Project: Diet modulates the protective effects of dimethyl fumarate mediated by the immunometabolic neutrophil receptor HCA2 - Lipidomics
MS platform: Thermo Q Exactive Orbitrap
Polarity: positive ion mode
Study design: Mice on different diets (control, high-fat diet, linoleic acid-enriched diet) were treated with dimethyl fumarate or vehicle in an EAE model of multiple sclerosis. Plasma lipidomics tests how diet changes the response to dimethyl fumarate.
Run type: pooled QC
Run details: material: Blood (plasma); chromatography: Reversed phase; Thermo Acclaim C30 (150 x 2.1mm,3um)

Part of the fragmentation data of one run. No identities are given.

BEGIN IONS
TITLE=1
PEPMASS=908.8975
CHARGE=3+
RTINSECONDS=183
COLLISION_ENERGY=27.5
309.2800 100
310.2838 23
452.6656 6
760.1446 7
761.8601 7
1180.1316 9
1189.1570 8
1435.2778 8
1473.7889 8
1500.1205 8
2475.7651 10
END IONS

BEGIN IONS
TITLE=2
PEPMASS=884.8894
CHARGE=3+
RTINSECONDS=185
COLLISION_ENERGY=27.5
239.1500 3
283.1752 6
309.2796 100
310.2833 16
327.2029 6
371.2299 3
END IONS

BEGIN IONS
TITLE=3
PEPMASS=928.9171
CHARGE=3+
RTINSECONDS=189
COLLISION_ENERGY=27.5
221.1388 4
239.1498 4
283.1763 5
287.1485 3
309.2796 100
310.2826 14
327.2013 4
371.2262 3
END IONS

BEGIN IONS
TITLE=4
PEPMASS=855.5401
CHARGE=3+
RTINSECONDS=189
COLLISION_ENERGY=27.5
177.1127 17
239.1490 5
243.1233 3
283.1764 6
309.2794 100
310.2826 16
327.2034 5
331.1773 3
371.2292 4
375.2029 3
419.2306 3
END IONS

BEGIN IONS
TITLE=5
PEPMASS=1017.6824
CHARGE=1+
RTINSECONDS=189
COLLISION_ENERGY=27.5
86.0966 4
104.1073 33
184.0739 100
478.3301 5
496.3414 17
522.3577 8
END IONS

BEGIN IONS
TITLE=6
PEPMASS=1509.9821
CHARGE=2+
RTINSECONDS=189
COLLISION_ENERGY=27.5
459.2496 62
460.2529 17
510.3569 5
518.3235 100
519.3267 34
1013.6581 8
1014.6627 9
END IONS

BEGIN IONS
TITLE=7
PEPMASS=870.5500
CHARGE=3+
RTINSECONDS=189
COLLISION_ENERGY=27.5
195.1233 3
199.0975 3
239.1496 5
283.1763 7
307.2653 6
308.2685 4
309.2795 100
310.2826 24
327.2043 5
371.2307 3
375.2048 3
END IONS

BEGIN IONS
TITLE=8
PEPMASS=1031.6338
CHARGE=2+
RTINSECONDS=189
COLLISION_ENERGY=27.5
184.0738 100
309.2796 24
378.9903 16
459.2475 28
460.2520 14
476.2296 14
477.2267 23
478.3309 21
496.3409 45
518.3256 22
519.3293 16
522.3591 16
535.3022 23
536.3007 26
END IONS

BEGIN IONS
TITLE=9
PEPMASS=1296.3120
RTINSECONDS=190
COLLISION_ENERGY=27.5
91.9519 27
104.1073 100
105.1110 7
133.0865 7
146.9832 4
184.0741 5
309.2804 11
459.2492 59
460.2538 14
518.3243 52
519.3276 12
778.6564 4
1045.4714 5
END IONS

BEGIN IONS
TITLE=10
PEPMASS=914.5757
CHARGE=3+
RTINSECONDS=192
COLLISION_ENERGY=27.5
283.1757 5
287.1490 3
307.2643 4
309.2794 100
310.2831 17
327.2015 4
331.1745 3
371.2308 4
415.2564 4
419.2285 3
463.2565 3
END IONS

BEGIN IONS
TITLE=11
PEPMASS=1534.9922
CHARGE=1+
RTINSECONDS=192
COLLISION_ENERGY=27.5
126.3587 3
136.3049 3
146.9823 8
172.8094 3
305.0909 3
459.1882 6
459.2494 100
485.2649 49
518.3237 88
544.3400 39
684.2975 3
1526.8099 4
END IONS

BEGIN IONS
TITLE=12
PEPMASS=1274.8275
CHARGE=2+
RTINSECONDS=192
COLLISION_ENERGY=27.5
309.2796 7
459.2496 72
460.2527 10
485.2642 21
518.3237 100
519.3270 16
544.3389 26
1013.6561 8
1039.6718 4
END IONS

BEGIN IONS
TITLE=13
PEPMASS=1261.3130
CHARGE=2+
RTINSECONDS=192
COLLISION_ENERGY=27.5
183.1169 5
186.7322 4
350.3244 5
459.2500 72
518.3240 100
576.1835 7
1013.6628 11
2189.8137 9
END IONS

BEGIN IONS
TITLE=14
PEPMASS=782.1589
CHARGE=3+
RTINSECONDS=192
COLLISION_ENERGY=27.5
177.1131 21
199.0974 5
239.1500 7
283.1760 8
283.2642 7
307.2640 16
308.2672 6
309.2795 100
310.2827 13
327.2015 7
371.2275 6
419.2290 6
896.1115 5
1389.6770 6
END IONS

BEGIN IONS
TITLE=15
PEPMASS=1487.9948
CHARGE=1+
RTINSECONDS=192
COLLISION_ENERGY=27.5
104.1072 100
184.0741 70
396.3145 13
459.2448 15
496.3424 78
497.3442 22
914.8421 12
1071.1409 13
1120.7572 15
END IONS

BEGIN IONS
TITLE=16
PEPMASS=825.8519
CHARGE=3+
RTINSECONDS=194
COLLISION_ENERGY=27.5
175.0970 4
177.1124 18
195.1236 5
199.0979 3
239.1495 7
243.1227 5
283.1758 8
287.1494 4
307.2639 14
309.2794 100
310.2837 8
327.2012 6
331.1761 5
375.2000 5
END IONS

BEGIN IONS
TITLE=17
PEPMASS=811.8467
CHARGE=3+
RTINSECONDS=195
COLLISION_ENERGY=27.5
177.1129 16
195.1223 5
239.1495 6
243.1238 4
265.2521 3
283.1764 7
309.2793 100
310.2818 26
327.2021 5
331.1760 5
371.2253 3
END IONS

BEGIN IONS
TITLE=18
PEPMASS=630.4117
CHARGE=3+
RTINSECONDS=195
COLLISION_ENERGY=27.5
133.0859 73
137.3272 18
199.8863 21
283.2649 37
305.7665 24
309.2800 100
473.5612 29
585.3557 31
695.6641 27
777.9383 35
END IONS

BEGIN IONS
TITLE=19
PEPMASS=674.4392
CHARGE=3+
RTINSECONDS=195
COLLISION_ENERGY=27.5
177.1124 23
184.0740 40
283.1740 7
283.2637 17
309.2793 100
310.2818 10
568.2855 6
750.3242 7
856.5630 7
969.0077 6
1112.4210 8
1210.6381 7
1221.3640 7
1984.4680 7
END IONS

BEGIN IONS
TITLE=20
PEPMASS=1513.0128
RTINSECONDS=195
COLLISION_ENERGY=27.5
104.1072 100
106.8756 20
147.3950 18
170.7914 17
183.5169 18
184.0743 71
317.9231 19
485.2654 45
496.3422 78
798.1896 26
880.9379 29
1381.7509 23
END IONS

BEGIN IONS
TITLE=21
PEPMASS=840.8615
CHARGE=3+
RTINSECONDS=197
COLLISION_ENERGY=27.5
177.1130 16
221.1396 4
239.1500 5
283.1754 6
287.1486 3
309.2793 100
310.2830 17
331.1763 3
375.2023 6
463.2515 3
1137.6119 4
1647.0480 3
END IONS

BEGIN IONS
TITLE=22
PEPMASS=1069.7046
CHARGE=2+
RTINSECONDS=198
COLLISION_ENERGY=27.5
146.9822 8
184.0738 100
309.2789 35
310.2830 10
485.2650 100
486.2703 27
492.3104 39
522.3571 44
544.3387 95
545.3439 26
546.3572 12
547.3577 11
548.3737 17
551.3836 24
END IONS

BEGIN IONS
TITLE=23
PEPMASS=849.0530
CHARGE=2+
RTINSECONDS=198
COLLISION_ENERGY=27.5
131.0707 6
133.0863 83
134.0894 6
137.0602 6
175.0973 6
177.1128 21
239.1501 6
283.1773 6
283.2646 9
287.1497 6
309.2794 100
310.2843 13
331.1777 5
603.6931 4
END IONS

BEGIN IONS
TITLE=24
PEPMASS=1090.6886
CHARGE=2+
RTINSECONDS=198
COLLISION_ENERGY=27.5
309.2798 100
426.8981 16
442.4953 17
485.2668 58
486.2682 36
492.3160 24
509.2669 24
510.2665 17
544.3409 56
545.3422 24
568.3412 22
569.3457 36
583.7028 19
1011.3837 18
END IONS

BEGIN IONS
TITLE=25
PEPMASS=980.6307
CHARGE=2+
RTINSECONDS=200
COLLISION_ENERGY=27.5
177.1127 12
309.2796 100
310.2820 5
331.1745 3
371.2322 3
1851.1121 3
END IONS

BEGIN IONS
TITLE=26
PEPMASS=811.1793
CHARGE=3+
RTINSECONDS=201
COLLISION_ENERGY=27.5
177.1123 16
184.5742 4
225.0411 4
239.1495 7
309.2792 100
310.2836 11
1038.9991 6
1788.6011 7
2145.8799 7
END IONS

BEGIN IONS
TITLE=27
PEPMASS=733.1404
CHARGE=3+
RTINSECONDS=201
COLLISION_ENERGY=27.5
175.0964 3
177.1128 15
239.1500 4
283.1765 4
309.2795 100
310.2828 10
327.2016 3
END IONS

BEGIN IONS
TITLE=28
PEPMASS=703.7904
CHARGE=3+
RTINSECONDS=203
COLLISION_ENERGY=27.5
177.1126 13
283.1758 5
309.2794 100
310.2831 9
327.2021 3
END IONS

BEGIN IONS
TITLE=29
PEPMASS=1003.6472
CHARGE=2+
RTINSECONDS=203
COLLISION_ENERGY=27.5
177.1124 11
190.2619 3
256.5092 3
309.2794 100
310.2835 38
311.2882 4
323.6616 3
863.0423 4
END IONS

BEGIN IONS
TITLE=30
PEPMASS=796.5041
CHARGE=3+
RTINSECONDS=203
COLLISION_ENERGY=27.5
175.0972 6
177.1125 38
199.0969 6
221.1386 7
239.1488 12
243.1229 6
283.1760 17
309.2796 100
310.2821 13
327.2028 15
331.1762 9
464.2650 7
746.6881 7
1680.7972 8
END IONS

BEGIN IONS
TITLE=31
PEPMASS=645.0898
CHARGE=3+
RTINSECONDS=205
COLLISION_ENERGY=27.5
133.0864 42
144.9718 3
177.1122 16
283.1768 5
283.2642 19
305.2593 4
309.2795 100
309.3149 6
310.2828 16
334.5482 4
503.7694 4
889.7811 5
1305.3250 6
END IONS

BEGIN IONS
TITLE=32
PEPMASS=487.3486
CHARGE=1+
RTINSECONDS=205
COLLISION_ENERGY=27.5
62.0605 18
91.9509 6
155.0115 7
315.3410 7
346.3343 100
END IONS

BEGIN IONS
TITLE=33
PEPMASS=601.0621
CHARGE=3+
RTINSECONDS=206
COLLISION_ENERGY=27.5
126.9075 30
133.0858 91
191.6334 31
228.0422 36
283.2641 74
309.2807 100
355.4323 45
562.9603 47
1164.0303 52
END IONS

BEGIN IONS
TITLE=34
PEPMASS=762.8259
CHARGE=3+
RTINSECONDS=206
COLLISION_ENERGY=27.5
175.0967 4
177.1122 15
309.2794 100
310.2834 15
311.2888 4
415.2546 4
441.6876 4
560.1276 4
590.9609 4
778.6710 5
778.8321 5
1124.7935 5
1127.2874 5
1873.6051 6
END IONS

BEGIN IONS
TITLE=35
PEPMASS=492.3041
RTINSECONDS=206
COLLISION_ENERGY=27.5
51.0015 14
86.0968 33
91.9493 54
146.9823 50
492.2986 100
END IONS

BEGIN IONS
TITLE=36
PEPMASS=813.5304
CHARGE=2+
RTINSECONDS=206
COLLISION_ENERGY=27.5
133.0863 36
137.0591 4
155.0701 4
175.0968 3
177.1126 7
209.2815 3
283.2641 100
284.1549 4
309.2792 7
380.9600 4
440.8338 4
520.1966 5
969.3222 5
END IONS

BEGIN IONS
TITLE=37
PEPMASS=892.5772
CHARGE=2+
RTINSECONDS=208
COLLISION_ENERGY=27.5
131.0706 4
133.0863 36
137.0601 3
177.1127 11
309.2795 100
310.2828 19
419.2285 3
END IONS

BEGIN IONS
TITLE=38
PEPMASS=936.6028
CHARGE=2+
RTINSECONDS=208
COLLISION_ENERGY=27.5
131.0702 3
133.0863 28
177.1126 12
309.2794 100
END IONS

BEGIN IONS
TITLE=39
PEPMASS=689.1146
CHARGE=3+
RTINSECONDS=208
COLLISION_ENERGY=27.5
155.0706 3
177.1126 13
283.1760 4
309.2795 100
310.2827 18
327.2037 4
END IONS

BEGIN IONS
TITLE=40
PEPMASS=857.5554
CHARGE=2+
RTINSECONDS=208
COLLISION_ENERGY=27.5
133.0865 26
177.1125 8
241.9251 3
283.2639 100
309.2792 6
316.9957 3
525.7816 5
1061.7924 5
END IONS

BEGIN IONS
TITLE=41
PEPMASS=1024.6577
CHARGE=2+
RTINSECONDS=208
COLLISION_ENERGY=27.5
150.5063 4
194.6463 4
281.1846 4
309.2793 100
310.2846 20
496.3431 7
1303.0193 7
END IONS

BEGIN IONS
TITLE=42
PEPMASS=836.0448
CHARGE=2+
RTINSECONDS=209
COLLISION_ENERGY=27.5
133.0863 29
175.0966 3
177.1125 6
283.1783 4
283.2639 100
284.2672 12
309.2784 3
333.8092 3
389.0062 3
484.7048 3
505.3580 3
611.2501 3
657.3230 3
1523.0249 4
END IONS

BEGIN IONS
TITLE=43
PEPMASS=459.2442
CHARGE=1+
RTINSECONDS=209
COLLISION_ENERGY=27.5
59.9891 9
89.0526 11
89.0602 22
91.9512 28
99.9721 12
146.9821 51
171.1070 12
313.2750 22
331.1924 10
459.2498 100
END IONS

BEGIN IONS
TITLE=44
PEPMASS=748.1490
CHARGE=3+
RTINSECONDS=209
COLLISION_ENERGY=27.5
177.1125 14
249.5970 4
283.2640 24
309.2795 100
310.2838 13
393.6205 5
419.2298 5
544.3369 6
777.6730 6
889.2734 6
1075.1848 5
1596.7034 6
1783.1050 6
1937.7313 6
END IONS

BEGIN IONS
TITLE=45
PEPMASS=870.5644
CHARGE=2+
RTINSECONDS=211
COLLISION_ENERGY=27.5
133.0863 35
177.1126 11
283.1755 3
309.2794 100
310.2827 19
END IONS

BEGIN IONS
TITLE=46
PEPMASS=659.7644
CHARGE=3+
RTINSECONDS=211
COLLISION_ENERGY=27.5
177.1125 14
283.1761 3
287.1494 4
309.2794 100
310.2829 20
END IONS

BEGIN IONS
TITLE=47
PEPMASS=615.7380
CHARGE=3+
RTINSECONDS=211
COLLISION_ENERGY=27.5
133.0860 35
142.0654 4
152.5314 4
155.6860 5
177.1121 15
227.2292 5
283.2645 9
309.2792 100
310.2830 15
357.7362 5
373.8727 6
557.1606 35
657.2024 11
866.0493 8
END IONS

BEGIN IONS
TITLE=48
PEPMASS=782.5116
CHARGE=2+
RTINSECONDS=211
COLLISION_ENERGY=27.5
111.0438 7
131.0702 6
133.0863 86
155.0709 8
177.1127 29
195.1227 5
239.1494 7
243.1222 5
283.1758 8
287.1494 5
309.2793 100
327.2022 7
331.1760 7
375.2025 5
END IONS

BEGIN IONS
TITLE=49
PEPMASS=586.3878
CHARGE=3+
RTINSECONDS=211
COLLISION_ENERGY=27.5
131.3292 25
309.2770 41
383.5672 37
407.8523 45
514.2074 48
518.3296 51
527.2581 100
END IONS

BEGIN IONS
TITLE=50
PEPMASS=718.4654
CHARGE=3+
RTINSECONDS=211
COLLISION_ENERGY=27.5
177.1127 14
283.2655 3
309.2796 100
310.2816 20
449.6265 3
821.9343 3
1006.5798 4
1081.9386 4
1876.2312 4
END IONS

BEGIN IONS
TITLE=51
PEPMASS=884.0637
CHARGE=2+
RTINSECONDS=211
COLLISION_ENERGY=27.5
131.0703 4
133.0863 40
155.0702 3
177.1127 13
283.1762 3
309.2794 100
309.3154 6
310.2838 20
375.2002 3
434.8417 3
489.0550 3
836.5327 3
862.0963 4
1714.7592 4
END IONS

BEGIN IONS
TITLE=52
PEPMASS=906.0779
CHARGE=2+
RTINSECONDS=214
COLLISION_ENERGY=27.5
133.0863 23
155.0708 3
177.1127 8
213.2104 3
309.2795 100
310.2827 21
438.0468 4
551.1520 4
799.7870 4
1546.4736 5
END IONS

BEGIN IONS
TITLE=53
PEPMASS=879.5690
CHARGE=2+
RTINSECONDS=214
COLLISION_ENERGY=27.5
133.0860 31
283.2638 100
306.5686 10
311.2926 11
324.9188 11
351.3699 10
419.9561 12
550.3870 14
613.7241 12
620.0666 13
1149.6405 20
1491.7305 14
END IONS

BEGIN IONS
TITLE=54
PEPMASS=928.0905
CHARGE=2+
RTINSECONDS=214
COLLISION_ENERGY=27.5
133.0858 25
173.7486 5
177.1127 13
179.4539 5
229.7810 6
309.2796 100
310.2827 14
477.1122 8
531.1850 7
567.8652 8
588.4218 8
661.8773 9
1758.6118 10
END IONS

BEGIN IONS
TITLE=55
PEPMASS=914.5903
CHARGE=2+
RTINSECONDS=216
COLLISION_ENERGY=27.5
133.0863 26
177.1124 8
309.2795 100
END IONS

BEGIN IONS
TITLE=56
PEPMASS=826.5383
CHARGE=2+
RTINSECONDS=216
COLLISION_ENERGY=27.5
133.0864 33
177.1127 10
309.2797 100
310.2832 4
END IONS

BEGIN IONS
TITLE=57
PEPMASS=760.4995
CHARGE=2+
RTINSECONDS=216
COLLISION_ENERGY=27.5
111.0444 4
113.0602 5
133.0863 68
155.0707 5
175.0968 4
177.1127 19
195.1239 3
199.0970 4
221.1393 4
239.1490 4
243.1232 5
309.2795 100
310.2838 5
375.1998 4
END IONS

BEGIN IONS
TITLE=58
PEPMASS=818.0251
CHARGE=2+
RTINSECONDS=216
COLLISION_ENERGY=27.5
133.0863 36
137.0598 3
155.0704 4
177.1129 9
283.1767 3
309.2796 100
END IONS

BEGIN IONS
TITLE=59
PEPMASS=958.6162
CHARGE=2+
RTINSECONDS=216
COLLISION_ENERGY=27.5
133.0865 26
177.1122 9
251.2519 3
309.2796 100
309.3145 7
310.2837 4
476.4716 4
495.9363 5
1025.8177 5
1098.2767 5
1423.9406 5
1641.5391 6
END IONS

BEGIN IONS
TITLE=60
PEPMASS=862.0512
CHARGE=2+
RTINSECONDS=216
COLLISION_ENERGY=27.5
133.0863 29
137.0596 3
177.1124 9
221.1390 3
283.1776 4
309.2795 100
419.2341 3
994.8119 4
1186.6532 4
END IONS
